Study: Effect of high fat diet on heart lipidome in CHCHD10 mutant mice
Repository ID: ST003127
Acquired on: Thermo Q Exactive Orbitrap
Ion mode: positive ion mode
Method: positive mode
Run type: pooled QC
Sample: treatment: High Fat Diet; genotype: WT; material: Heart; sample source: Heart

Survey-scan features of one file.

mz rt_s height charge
762.6363 1256 7.5e5 1
755.5762 1256 4.2e5 -
823.1595 1256 3.9e5 -
568.5660 1257 3.3e6 1
615.4954 1257 8.1e5 -
865.6472 1257 6.0e5 -
800.5534 1257 5.3e5 -
604.5364 1257 4.3e5 -
1187.7480 1257 4.2e5 -
712.5858 1258 6.0e6 1
832.6196 1258 1.0e6 -
657.4845 1258 8.4e5 1
590.5475 1258 6.4e5 -
738.6247 1258 5.8e5 -
1174.7736 1258 4.1e5 -
717.5418 1260 1.6e6 1
609.5236 1260 9.2e5 -
822.6407 1260 8.2e5 -
733.5158 1260 7.1e5 1
675.5322 1260 6.8e5 -
771.6367 1260 6.2e5 -
742.6168 1260 6.0e5 1
665.4896 1260 5.9e5 1
651.5333 1260 3.9e5 -
707.5001 1261 7.3e6 1
627.5345 1261 6.7e6 1
644.5606 1261 5.6e6 1
669.5446 1261 3.1e6 1
341.3045 1261 3.0e6 1
683.5004 1261 2.2e6 1
649.5160 1261 2.1e6 1
653.5499 1261 2.1e6 1
670.5762 1261 1.8e6 -
902.6988 1261 1.8e6 1
619.5278 1261 7.5e5 -
909.7081 1261 7.3e5 -
624.6019 1261 5.9e5 1
894.6928 1261 5.6e5 -
793.6126 1261 4.2e5 -
752.5942 1261 4.0e5 1
667.5263 1263 6.9e6 1
602.5475 1263 3.8e6 1
828.6478 1263 3.5e6 1
796.5824 1263 2.9e6 1
650.5712 1263 2.9e6 1
624.5555 1263 2.7e6 1
800.6155 1263 1.9e6 -
645.5432 1263 1.8e6 1
878.6985 1263 1.8e6 1
782.6492 1263 1.7e6 1
618.5209 1263 8.5e5 -
850.6305 1263 8.0e5 -
389.3045 1263 7.8e5 -
664.6210 1263 7.1e5 1
655.5270 1263 7.1e5 -
311.2365 1263 5.3e5 -
681.6854 1263 4.9e5 -
850.5690 1263 4.6e5 -
918.6924 1263 4.0e5 -
709.5163 1264 4.5e6 1
758.6017 1264 3.8e6 1
671.5583 1264 3.7e6 1
828.5874 1264 2.1e6 1
756.6332 1264 1.3e6 1
629.5115 1264 8.0e5 1
818.5631 1264 4.3e5 1
785.2320 1264 4.1e5 -
730.6334 1264 3.9e5 -
635.5416 1264 3.8e5 -
748.5843 1265 5.4e6 1
612.5917 1265 3.6e6 1
603.5239 1265 1.0e6 1
632.5973 1265 9.5e5 1
733.6285 1265 9.4e5 -
813.6193 1265 8.2e5 -
745.6211 1265 6.9e5 -
769.4223 1265 5.5e5 -
910.7113 1265 4.9e5 -
738.6005 1265 4.7e5 1
638.6551 1267 3.1e6 1
837.6794 1267 2.7e6 1
852.6830 1267 2.4e6 1
588.5511 1267 1.7e6 1
876.6833 1267 1.7e6 1
624.6418 1267 1.3e6 1
770.5655 1267 1.3e6 1
1130.1254 1267 1.3e6 1
609.6041 1267 1.2e6 1
960.7333 1267 1.1e6 1
982.7150 1267 9.5e5 1
634.5732 1267 8.9e5 1
610.6266 1267 6.4e5 1
282.2790 1267 6.2e5 -
1152.1071 1267 6.0e5 1
681.4836 1267 5.6e5 -
660.5074 1267 5.2e5 -
830.6613 1268 2.9e6 1
824.6154 1268 1.8e6 -
764.6394 1268 1.2e6 1
728.6395 1268 7.4e5 -
1136.8021 1268 6.9e5 -
676.5309 1268 6.2e5 -
618.5453 1268 6.1e5 1
473.3985 1268 5.1e5 -
874.7338 1268 4.8e5 1
856.6764 1268 4.7e5 -
310.3097 1268 4.3e5 -
606.5818 1269 8.2e6 1
588.5711 1269 5.8e6 1
832.6623 1269 3.8e6 1
628.5633 1269 3.1e6 1
810.6826 1269 3.0e6 1
623.6191 1269 1.2e6 -
800.6536 1269 8.7e5 -
720.5604 1269 7.6e5 -
1158.7830 1269 7.0e5 1
848.6359 1269 6.3e5 1
744.5890 1269 4.5e5 -
650.6178 1269 4.2e5 -
827.6989 1271 7.6e6 1
804.6461 1271 1.3e6 1
387.2888 1271 1.1e6 1
849.6806 1271 8.2e5 1
792.6671 1271 7.6e5 1
735.5319 1271 5.2e5 -
791.6590 1271 4.7e5 -
924.7834 1272 4.9e5 1
568.5657 1273 1.5e6 1
855.6924 1273 1.1e6 -
806.6465 1275 7.0e6 1
833.7090 1275 6.8e6 1
811.6631 1275 2.1e6 1
774.6368 1275 1.5e6 1
822.6226 1275 1.1e6 -
908.6428 1275 1.0e6 1
858.6362 1275 9.5e5 1
698.5925 1275 7.8e5 1
728.5954 1275 7.8e5 1
822.6723 1275 6.9e5 -
880.6751 1275 6.6e5 1
604.6021 1275 4.9e5 1
784.6654 1276 7.9e6 1
782.5688 1276 4.7e6 1
806.5699 1276 3.2e6 1
839.6386 1276 3.1e6 1
766.6543 1276 2.3e6 1
808.5814 1276 2.1e6 1
832.5830 1276 5.7e5 -
824.1671 1276 5.2e5 -
891.6557 1276 4.9e5 -
878.6988 1277 3.1e6 1
607.4696 1277 2.3e6 1
652.5520 1277 2.2e6 -
719.5578 1277 1.5e6 -
754.6542 1277 1.0e6 1
566.5502 1277 7.4e5 -
948.7839 1277 4.0e5 1
683.5000 1279 8.8e6 1
591.4954 1279 8.3e6 1
714.6023 1279 6.6e6 1
627.5344 1279 2.6e6 1
829.6876 1279 9.1e5 -
780.6688 1279 7.9e5 -
1160.0012 1279 6.4e5 -
704.6166 1279 6.1e5 1
922.7697 1279 4.8e5 -
676.5862 1279 4.7e5 -
854.6026 1279 4.1e5 -
551.5029 1280 8.9e6 1
832.6201 1280 2.6e6 1
678.5663 1280 2.4e6 1
1186.0172 1280 2.4e6 1
361.2731 1280 2.2e6 1
671.5592 1280 1.8e6 1
672.5911 1280 1.1e6 1
287.2365 1280 7.4e5 -
654.6021 1280 6.5e5 -
697.5750 1280 6.4e5 -
831.6957 1280 5.9e5 -
595.5291 1281 9.1e6 1
629.5498 1281 7.0e6 1
646.5759 1281 3.9e6 1
725.3959 1281 2.6e6 1
912.7058 1281 2.1e6 1
651.5315 1281 2.0e6 -
569.5135 1281 8.5e5 -
550.6282 1281 5.8e5 -
895.6816 1281 5.2e5 -
748.5275 1281 4.8e5 -
666.5826 1281 4.6e5 -
677.5465 1281 4.6e5 -
757.5932 1281 4.5e5 -
785.5865 1281 4.1e5 -
830.6025 1283 1.8e6 1
655.5646 1283 1.2e6 1
798.6338 1283 9.7e5 1
894.6941 1283 5.1e5 -
746.3251 1283 4.7e5 -
265.2522 1283 3.8e5 -
698.2540 1284 8.4e6 1
852.6830 1284 2.6e6 1
918.6954 1284 1.7e6 1
856.6759 1284 1.3e6 1
610.5769 1284 4.9e5 -
704.5817 1286 1.9e6 1
728.5037 1286 9.8e5 -
711.5143 1286 8.1e5 1
702.4884 1286 5.4e5 -
738.6244 1286 4.9e5 -
538.5561 1286 4.7e5 -
701.4844 1286 4.2e5 -
631.5568 1287 8.2e5 -
681.6224 1287 5.9e5 -
740.6171 1287 4.8e5 -
365.3046 1288 2.4e6 1
746.6072 1289 5.9e6 1
685.5161 1289 3.8e6 1
647.5595 1289 3.6e6 1
810.6360 1289 3.5e6 1
367.3202 1289 1.5e6 1
834.6359 1289 1.3e6 1
854.6979 1289 1.2e6 -
751.5614 1289 6.4e5 -
392.2875 1289 4.8e5 -
598.5589 1289 4.3e5 -
712.6079 1289 4.2e5 1
861.6748 1289 3.9e5 -
746.6413 1291 1.9e6 1
552.5714 1291 1.3e6 1
996.7306 1291 9.5e5 1
726.6239 1291 9.5e5 -
264.2681 1291 7.8e5 -
772.6569 1291 6.4e5 -
706.6331 1291 3.9e5 -
337.2732 1292 7.8e6 1
695.7013 1292 5.1e6 1
681.6857 1292 4.6e6 1
632.5375 1292 4.2e6 1
1188.1558 1292 3.8e6 1
638.6160 1292 2.8e6 1
558.5607 1292 2.3e6 1
652.6340 1292 1.9e6 1
667.6682 1292 1.8e6 1
974.7497 1292 1.7e6 1
684.5708 1292 1.3e6 1
680.6183 1292 1.2e6 -
626.6072 1292 5.7e5 1
1193.7963 1292 5.3e5 1
263.2365 1292 3.8e5 -
668.5941 1293 8.0e6 1
747.7322 1293 1.3e6 1
579.5349 1293 1.0e6 1
733.7167 1293 9.6e5 1
690.6473 1293 6.7e5 -
719.7016 1293 3.9e5 -
758.6043 1295 6.8e6 1
578.6589 1295 1.3e6 1
752.6389 1295 1.2e6 1
561.5238 1295 5.0e5 -
878.7423 1295 4.7e5 1
622.5771 1295 4.0e5 1
818.6621 1296 9.2e6 1
732.5889 1296 4.6e6 1
714.6028 1296 2.3e6 1
754.5701 1296 8.7e5 1
584.5762 1296 7.0e5 1
719.5579 1296 6.7e5 1
727.6267 1296 6.6e5 -
779.6577 1296 5.9e5 -
863.6959 1296 5.5e5 -
728.5813 1296 4.6e5 -
894.6933 1298 5.2e6 1
841.7146 1298 4.5e6 1
693.5421 1298 2.7e6 1
721.7170 1298 2.3e6 1
658.5531 1298 2.1e6 1
707.7017 1298 2.1e6 1
664.6325 1298 1.5e6 1
678.6505 1298 8.3e5 1
1052.7889 1298 7.9e5 1
693.6860 1298 6.8e5 -
671.5556 1298 5.9e5 1
847.7242 1298 5.3e5 -
803.6991 1299 4.3e6 1
830.7071 1299 1.6e6 1
904.7584 1299 1.3e6 -
774.6347 1299 1.2e6 1
709.5151 1299 8.9e5 1
575.5033 1299 8.7e5 1
798.6811 1300 2.1e6 1
1026.7727 1300 1.9e6 1
874.6523 1300 1.4e6 1
923.6608 1300 8.0e5 -
780.6665 1300 7.1e5 1
931.7779 1300 7.1e5 -
1031.7269 1300 5.2e5 1
866.6604 1300 4.9e5 1
853.6540 1301 5.0e6 1
838.1820 1301 1.4e6 -
768.6278 1301 1.2e6 1
905.6695 1301 9.4e5 1
783.6078 1301 5.7e5 -
1024.7631 1301 4.9e5 1
363.2889 1303 4.5e5 -
793.6130 1303 4.2e5 -
870.6934 1304 8.2e6 1
740.6404 1304 2.9e6 1
760.6197 1304 2.9e6 1
922.6589 1304 1.6e6 -
784.6205 1304 1.4e6 1
905.7619 1304 8.9e5 -
1054.7855 1304 6.3e5 1
760.6562 1304 4.7e5 1
670.5764 1306 5.0e6 1
385.2733 1306 2.8e6 1
493.3885 1306 5.5e5 -
467.3728 1306 5.5e5 1
691.5050 1306 5.5e5 -
745.5954 1306 5.2e5 -
892.6750 1306 4.6e5 1
676.5856 1306 4.3e5 1
654.5512 1306 4.2e5 -
1074.7880 1306 4.2e5 1
605.5130 1306 3.8e5 -
766.6551 1307 5.1e6 1
626.5715 1307 3.7e6 1
652.5871 1307 3.6e6 1
657.5426 1307 1.5e6 -
675.5318 1307 1.5e6 1
631.5273 1307 1.4e6 -
591.5344 1307 8.9e5 -
1076.7911 1307 6.5e5 1
651.5321 1307 5.8e5 1
600.5556 1307 4.8e5 1
647.5013 1307 4.6e5 -
673.5165 1307 4.6e5 -
666.6388 1309 5.2e6 1
792.6706 1309 3.4e6 1
688.6209 1309 1.5e6 1
646.5768 1309 1.2e6 -
850.6733 1309 1.0e6 1
632.5298 1309 9.7e5 -
389.3046 1309 9.1e5 1
771.6105 1309 8.7e5 1
617.5494 1309 4.2e5 -
580.6390 1310 1.7e6 1
740.6174 1310 1.3e6 1
797.6263 1310 5.6e5 1
876.7267 1310 4.7e5 1
745.5711 1310 4.4e5 -
596.5976 1311 2.8e6 1
784.6650 1311 1.1e6 1
618.5786 1311 4.2e5 -
716.6182 1313 6.0e6 1
714.6031 1313 2.3e6 1
721.5735 1313 2.0e6 1
852.6470 1313 1.3e6 -
810.6813 1313 1.1e6 1
678.6030 1313 1.0e6 1
719.5591 1313 7.2e5 1
737.5476 1313 5.4e5 1
786.6357 1313 5.1e5 -
730.5985 1313 4.5e5 1
630.5792 1314 8.9e6 1
695.5578 1314 5.8e6 1
640.6233 1314 4.7e6 1
677.5474 1314 1.9e6 1
711.5319 1314 1.5e6 1
802.6322 1314 1.3e6 1
662.6049 1314 1.0e6 1
930.7748 1314 9.0e5 -
695.7006 1314 8.9e5 1
832.6753 1314 8.2e5 1
652.6319 1314 7.5e5 1
660.6294 1314 7.3e5 1
674.5777 1314 6.7e5 -
909.7133 1314 4.9e5 -
572.5762 1314 4.9e5 1
699.5899 1314 4.3e5 -
655.5668 1316 5.3e6 1
672.5923 1316 4.1e6 1
709.7174 1316 1.1e6 1
858.6920 1316 8.5e5 1
756.6699 1316 5.1e5 1
908.7037 1316 5.0e5 -
693.5181 1316 4.7e5 1
797.4534 1316 4.4e5 -
818.7179 1317 3.1e6 1
648.5920 1317 1.9e6 1
628.5517 1317 1.3e6 -
653.5481 1317 1.2e6 -
929.7638 1317 6.5e5 -
907.6995 1317 4.6e5 -
656.5947 1319 6.9e6 1
812.6965 1319 6.4e6 1
834.6784 1319 5.8e6 1
654.5676 1319 4.6e6 -
794.6857 1319 1.7e6 1
902.7435 1319 1.7e6 1
782.6854 1319 6.4e5 1
